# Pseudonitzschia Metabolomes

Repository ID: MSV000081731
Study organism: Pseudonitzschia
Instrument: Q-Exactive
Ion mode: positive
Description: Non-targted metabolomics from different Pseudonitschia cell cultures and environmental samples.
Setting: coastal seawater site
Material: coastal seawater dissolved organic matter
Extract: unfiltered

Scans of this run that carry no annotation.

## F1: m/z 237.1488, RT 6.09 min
93.070, 4; 99.044, 4; 107.086, 3; 109.065, 5;
119.086, 3; 121.065, 6; 131.086, 4; 133.101, 3;
135.081, 6; 137.060, 6; 139.075, 4; 144.094, 3;
151.076, 3; 159.117, 30; 161.096, 3; 163.076, 10;
173.133, 3; 177.128, 9; 181.086, 17; 201.128, 2;
219.138, 9; 237.149, 100

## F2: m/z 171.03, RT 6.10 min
78.997, 10; 97.008, 75; 102.013, 3; 120.024, 46;
130.008, 58; 148.019, 100

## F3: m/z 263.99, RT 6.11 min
173.006, 11; 178.971, 14; 194.966, 3; 222.962, 100;
235.993, 4; 240.972, 24; 241.105, 10; 254.003, 2

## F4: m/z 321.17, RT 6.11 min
105.070, 14; 109.065, 14; 119.086, 25; 121.065, 15;
135.081, 14; 145.101, 20; 157.102, 14; 159.117, 16;
161.096, 15; 173.096, 15; 173.133, 15; 215.143, 17;
229.123, 15; 243.138, 19; 257.154, 24; 261.112, 14;
261.148, 19; 275.164, 26; 285.148, 23; 303.123, 17;
303.159, 42; 321.169, 100

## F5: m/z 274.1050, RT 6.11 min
154.995, 3; 166.972, 2; 166.995, 94; 168.975, 12;
173.006, 29; 174.985, 3; 182.990, 100; 206.007, 3;
251.089, 83; 274.105, 11

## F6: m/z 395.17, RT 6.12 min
81.070, 34; 93.070, 53; 95.049, 31; 105.070, 29;
107.086, 34; 109.065, 31; 119.086, 34; 131.086, 27;
133.101, 36; 135.117, 37; 145.102, 33; 161.096, 28;
271.133, 34; 299.128, 28; 313.142, 32; 331.154, 52;
349.125, 29; 349.164, 28; 359.149, 43; 363.144, 28;
377.159, 51; 395.169, 100

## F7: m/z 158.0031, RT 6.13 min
78.997, 12; 97.008, 44; 106.992, 52; 125.002, 100;
148.018, 2; 158.003, 2

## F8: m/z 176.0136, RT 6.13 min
78.997, 5; 97.008, 26; 106.992, 39; 125.003, 100;
130.008, 3; 148.019, 8; 158.003, 24; 161.047, 2;
166.029, 6; 176.014, 16

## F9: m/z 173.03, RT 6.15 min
97.008, 3; 99.003, 11; 122.019, 65; 132.004, 21;
150.014, 100; 173.030, 4

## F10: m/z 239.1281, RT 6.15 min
85.029, 88; 95.086, 48; 97.065, 41; 107.086, 48;
109.065, 20; 121.065, 27; 125.096, 100; 133.101, 20;
137.096, 86; 139.076, 36; 151.112, 17; 153.091, 27;
155.107, 21; 161.096, 49; 163.076, 41; 179.107, 75;
181.086, 21; 193.123, 21; 197.117, 36; 203.107, 32;
221.118, 80; 239.128, 71

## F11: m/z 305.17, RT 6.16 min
81.070, 43; 84.081, 51; 93.070, 37; 107.086, 46;
109.065, 45; 135.080, 39; 137.060, 41; 157.101, 37;
161.096, 39; 187.112, 59; 201.128, 43; 203.107, 42;
227.144, 65; 229.123, 48; 241.159, 36; 243.113, 51;
245.154, 56; 247.133, 50; 269.154, 46; 287.102, 84;
287.129, 40; 287.162, 100

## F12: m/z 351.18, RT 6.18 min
93.070, 16; 107.086, 17; 119.085, 14; 121.101, 16;
123.081, 15; 145.101, 19; 150.055, 26; 157.102, 16;
159.117, 14; 171.117, 19; 173.097, 16; 217.122, 15;
259.133, 14; 269.153, 14; 287.164, 26; 305.137, 17;
305.175, 16; 315.159, 23; 333.133, 24; 333.171, 33;
335.140, 15; 351.176, 100

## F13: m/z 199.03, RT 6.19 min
78.997, 4; 97.008, 18; 106.992, 45; 125.002, 100;
130.008, 2; 148.019, 3; 158.003, 48; 176.013, 26

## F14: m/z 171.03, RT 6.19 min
78.997, 11; 97.008, 75; 102.013, 3; 120.024, 46;
130.008, 58; 148.019, 100

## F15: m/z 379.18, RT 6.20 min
81.070, 60; 84.081, 26; 93.070, 22; 95.086, 30;
105.070, 25; 107.086, 26; 109.065, 25; 121.101, 20;
145.101, 20; 157.101, 21; 159.117, 24; 255.139, 26;
269.154, 25; 297.148, 28; 301.144, 22; 315.159, 40;
333.131, 21; 333.170, 21; 343.155, 38; 361.126, 23;
361.165, 53; 379.175, 100

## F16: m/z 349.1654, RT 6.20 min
107.086, 17; 109.065, 15; 119.086, 16; 133.101, 14;
145.101, 14; 157.102, 16; 171.117, 17; 173.096, 16;
197.132, 14; 201.127, 14; 215.107, 14; 229.122, 18;
243.138, 16; 257.153, 22; 271.133, 17; 285.148, 30;
303.159, 29; 313.146, 17; 313.175, 17; 331.154, 35;
331.191, 18; 349.164, 100

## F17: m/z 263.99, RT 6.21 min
173.006, 12; 178.971, 14; 194.966, 3; 222.962, 100;
235.993, 4; 240.972, 23; 241.105, 11; 254.003, 3

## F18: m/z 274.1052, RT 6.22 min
93.070, 3; 107.086, 4; 135.117, 2; 149.133, 3;
154.996, 3; 166.995, 94; 168.975, 14; 173.006, 29;
174.985, 3; 179.107, 3; 182.990, 100; 190.012, 2;
194.966, 2; 197.117, 3; 206.007, 3; 225.112, 4;
251.089, 82; 274.106, 13

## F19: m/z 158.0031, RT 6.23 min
78.997, 12; 97.008, 45; 106.992, 52; 125.002, 100;
148.018, 2; 158.003, 2

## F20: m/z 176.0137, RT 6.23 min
78.997, 5; 97.008, 26; 106.992, 38; 125.003, 100;
130.008, 3; 148.019, 8; 158.003, 23; 166.029, 7;
176.014, 16

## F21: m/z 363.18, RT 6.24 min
83.049, 23; 107.086, 20; 109.065, 21; 119.086, 27;
133.102, 20; 145.101, 19; 149.075, 26; 156.103, 48;
157.101, 20; 171.117, 21; 213.038, 27; 233.134, 32;
253.159, 20; 257.154, 20; 271.170, 40; 289.180, 23;
299.164, 38; 317.175, 35; 327.159, 34; 345.133, 19;
345.173, 54; 363.180, 100

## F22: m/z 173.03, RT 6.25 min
97.008, 3; 99.003, 11; 122.019, 64; 132.004, 20;
150.014, 100; 173.030, 3

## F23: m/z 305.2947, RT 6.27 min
79.055, 13; 81.070, 74; 84.081, 13; 86.097, 7;
93.070, 27; 107.086, 18; 109.065, 5; 121.101, 13;
138.128, 6; 140.144, 17; 145.101, 5; 149.133, 5;
157.170, 10; 194.967, 11; 199.112, 5; 234.222, 25;
259.132, 5; 259.169, 5; 287.128, 5; 287.164, 11;
288.268, 9; 305.295, 100

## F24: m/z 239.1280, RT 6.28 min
85.029, 84; 95.086, 42; 97.065, 39; 107.086, 46;
109.065, 15; 109.101, 16; 113.096, 17; 121.065, 25;
125.096, 100; 137.096, 89; 139.076, 35; 153.091, 22;
155.107, 19; 161.096, 43; 163.076, 36; 179.107, 67;
181.086, 20; 193.123, 15; 197.117, 27; 203.107, 27;
221.118, 66; 239.128, 53

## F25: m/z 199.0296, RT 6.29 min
78.997, 4; 97.008, 18; 106.992, 44; 125.002, 100;
130.008, 2; 148.019, 3; 158.003, 46; 176.013, 26

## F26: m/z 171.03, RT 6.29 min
78.997, 11; 97.008, 75; 102.013, 3; 120.024, 45;
130.008, 58; 148.019, 100

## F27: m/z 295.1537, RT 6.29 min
83.086, 3; 99.044, 9; 107.086, 3; 111.081, 4;
119.086, 2; 127.039, 100; 137.024, 5; 153.091, 3;
161.097, 2; 189.127, 2; 203.107, 3; 205.086, 3;
217.122, 3; 221.118, 10; 231.138, 3; 263.128, 12;
277.143, 3; 295.153, 15

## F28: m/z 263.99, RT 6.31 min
137.084, 2; 173.006, 13; 178.971, 14; 194.966, 4;
222.961, 100; 235.993, 5; 240.972, 25; 241.105, 12;
254.003, 3; 263.988, 2

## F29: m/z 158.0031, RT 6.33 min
78.997, 12; 97.008, 43; 106.992, 53; 125.002, 100;
148.019, 2; 158.003, 2

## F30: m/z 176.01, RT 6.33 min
78.997, 5; 97.008, 26; 106.992, 39; 125.003, 100;
130.008, 3; 148.019, 8; 158.003, 23; 166.029, 7;
176.014, 16

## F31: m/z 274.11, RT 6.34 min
154.995, 4; 166.995, 94; 168.975, 14; 173.006, 29;
174.985, 3; 182.990, 100; 190.011, 2; 206.007, 3;
251.089, 79; 274.107, 11

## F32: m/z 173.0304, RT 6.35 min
97.008, 3; 99.003, 11; 122.019, 65; 132.004, 21;
150.014, 100; 173.030, 4

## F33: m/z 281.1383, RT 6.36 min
81.070, 5; 105.070, 5; 119.086, 6; 133.101, 6;
137.060, 4; 151.076, 6; 161.096, 10; 165.055, 12;
175.112, 7; 189.091, 9; 189.127, 4; 193.050, 16;
203.107, 12; 211.060, 5; 217.123, 8; 221.118, 19;
231.102, 13; 235.133, 7; 249.112, 100; 263.127, 10;
267.123, 33; 281.138, 33

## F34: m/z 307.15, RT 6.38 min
93.070, 13; 105.070, 15; 107.086, 15; 109.065, 15;
119.086, 14; 131.086, 17; 133.102, 16; 145.101, 16;
151.076, 15; 159.117, 15; 173.097, 14; 187.112, 16;
201.128, 11; 215.107, 11; 229.123, 11; 243.138, 19;
261.149, 15; 271.133, 12; 271.167, 12; 289.144, 25;
289.180, 13; 307.152, 100

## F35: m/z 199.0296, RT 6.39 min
78.997, 4; 97.008, 20; 106.992, 46; 125.003, 100;
130.008, 2; 148.019, 3; 158.003, 46; 176.013, 26

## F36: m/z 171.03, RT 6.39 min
78.997, 11; 97.008, 74; 102.013, 3; 120.024, 46;
130.008, 58; 148.019, 100

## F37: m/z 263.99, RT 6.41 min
173.006, 15; 178.971, 14; 194.966, 4; 222.962, 100;
235.993, 4; 240.972, 24; 241.105, 12; 254.003, 3

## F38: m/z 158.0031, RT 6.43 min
78.997, 12; 97.008, 45; 106.992, 53; 125.002, 100;
148.018, 2; 158.003, 2

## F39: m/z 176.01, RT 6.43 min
78.997, 5; 97.008, 25; 106.992, 39; 125.003, 100;
130.008, 3; 148.019, 9; 158.003, 23; 166.029, 7;
176.014, 16

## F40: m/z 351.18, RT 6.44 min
81.070, 23; 88.039, 33; 93.070, 34; 95.049, 34;
107.086, 40; 119.086, 28; 133.101, 26; 135.081, 27;
145.101, 23; 157.102, 23; 203.107, 22; 235.134, 22;
245.154, 22; 273.148, 22; 287.164, 32; 305.175, 23;
315.159, 34; 319.116, 22; 328.115, 30; 333.133, 28;
333.170, 45; 351.180, 100

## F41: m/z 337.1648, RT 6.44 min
107.086, 24; 109.065, 20; 119.086, 26; 121.101, 28;
133.101, 20; 135.081, 21; 145.101, 25; 149.097, 22;
151.076, 25; 159.117, 21; 203.107, 21; 213.128, 21;
217.122, 21; 231.139, 21; 245.154, 25; 259.132, 27;
273.149, 41; 277.143, 24; 291.159, 26; 301.143, 33;
319.154, 49; 337.165, 100

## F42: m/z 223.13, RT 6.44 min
150.976, 3; 156.987, 2; 163.112, 5; 166.971, 7;
167.071, 2; 176.981, 4; 178.971, 100; 184.982, 2;
194.966, 17; 196.982, 5; 199.997, 4; 205.122, 3;
223.132, 3

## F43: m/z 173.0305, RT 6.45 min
97.008, 3; 99.003, 12; 122.019, 67; 132.004, 21;
145.035, 2; 150.014, 100; 173.030, 4

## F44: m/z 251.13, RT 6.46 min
166.971, 2; 178.971, 31; 194.966, 5; 222.961, 100;
240.972, 25

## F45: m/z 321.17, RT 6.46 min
95.049, 16; 107.086, 17; 109.065, 17; 119.086, 16;
121.101, 15; 123.044, 17; 137.060, 20; 145.101, 17;
149.096, 21; 151.076, 16; 159.117, 16; 173.096, 15;
175.112, 15; 215.144, 16; 219.102, 15; 243.138, 24;
257.153, 21; 261.149, 30; 275.164, 21; 285.149, 28;
303.159, 56; 321.169, 100

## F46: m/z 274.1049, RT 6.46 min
154.995, 4; 166.995, 90; 168.975, 14; 173.006, 27;
174.985, 3; 182.990, 100; 190.012, 3; 206.006, 4;
251.089, 83; 274.106, 12

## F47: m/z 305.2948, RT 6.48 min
79.055, 10; 81.070, 67; 84.081, 10; 86.097, 5;
91.054, 3; 93.070, 23; 107.086, 17; 121.101, 11;
138.128, 5; 140.144, 19; 149.133, 5; 157.170, 11;
171.117, 3; 199.112, 3; 220.207, 4; 234.222, 25;
245.153, 3; 259.133, 3; 259.170, 3; 287.164, 6;
288.268, 9; 305.295, 100

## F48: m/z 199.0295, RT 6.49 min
78.997, 4; 97.008, 19; 106.992, 45; 125.002, 100;
130.008, 2; 148.018, 4; 158.003, 48; 176.013, 26

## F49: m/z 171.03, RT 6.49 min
78.997, 11; 97.008, 77; 102.013, 3; 120.024, 46;
130.008, 59; 148.019, 100

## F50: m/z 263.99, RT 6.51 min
154.995, 2; 173.006, 15; 178.971, 14; 194.966, 4;
222.961, 100; 235.993, 4; 240.972, 25; 241.105, 13;
254.003, 2

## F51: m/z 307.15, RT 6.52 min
81.070, 22; 95.086, 25; 109.065, 22; 109.101, 52;
115.075, 33; 119.086, 23; 121.101, 20; 145.101, 23;
151.076, 48; 153.091, 21; 159.117, 22; 187.112, 22;
189.128, 24; 201.127, 22; 207.139, 23; 229.123, 21;
243.138, 23; 261.148, 23; 271.170, 22; 289.144, 29;
289.180, 34; 307.153, 100

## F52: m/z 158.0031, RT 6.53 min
78.997, 12; 97.008, 45; 106.992, 53; 125.002, 100;
148.018, 2; 158.003, 2

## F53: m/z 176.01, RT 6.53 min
78.997, 5; 97.008, 26; 106.992, 39; 125.003, 100;
130.008, 3; 148.019, 9; 158.003, 23; 166.029, 7;
176.014, 16

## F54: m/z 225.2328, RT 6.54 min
84.081, 13; 86.097, 10; 138.128, 14; 140.143, 28;
154.159, 77; 155.154, 2; 157.170, 9; 196.962, 7;
208.206, 15; 214.973, 8; 225.233, 100

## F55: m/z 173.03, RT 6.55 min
97.008, 3; 99.003, 11; 122.019, 66; 132.004, 21;
150.014, 100; 173.030, 4

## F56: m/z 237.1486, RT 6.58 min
93.070, 3; 99.044, 3; 107.086, 2; 109.065, 4;
119.086, 2; 121.065, 5; 131.086, 3; 133.101, 2;
135.080, 5; 137.060, 6; 139.075, 3; 144.093, 2;
151.075, 2; 159.117, 26; 161.096, 2; 163.075, 9;
173.133, 3; 177.127, 8; 181.086, 15; 201.127, 2;
219.138, 9; 237.149, 100

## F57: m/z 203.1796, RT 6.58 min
79.054, 2; 81.070, 12; 83.086, 1; 91.054, 5;
93.070, 8; 95.086, 32; 105.070, 22; 107.086, 23;
109.101, 24; 119.086, 15; 121.101, 12; 123.117, 5;
133.101, 18; 135.117, 2; 143.086, 1; 145.101, 1;
147.117, 35; 159.117, 1; 161.096, 4; 161.133, 13;
175.148, 9; 203.180, 100

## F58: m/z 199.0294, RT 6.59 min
78.997, 4; 97.008, 19; 106.992, 45; 125.002, 100;
130.008, 2; 148.018, 4; 158.003, 46; 176.013, 26

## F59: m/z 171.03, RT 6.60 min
78.997, 11; 97.008, 76; 102.013, 3; 120.024, 46;
130.008, 58; 148.019, 100

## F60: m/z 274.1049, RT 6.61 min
154.995, 4; 166.995, 93; 168.975, 13; 173.006, 30;
174.985, 3; 182.990, 100; 190.012, 2; 206.007, 4;
251.089, 76; 274.105, 12
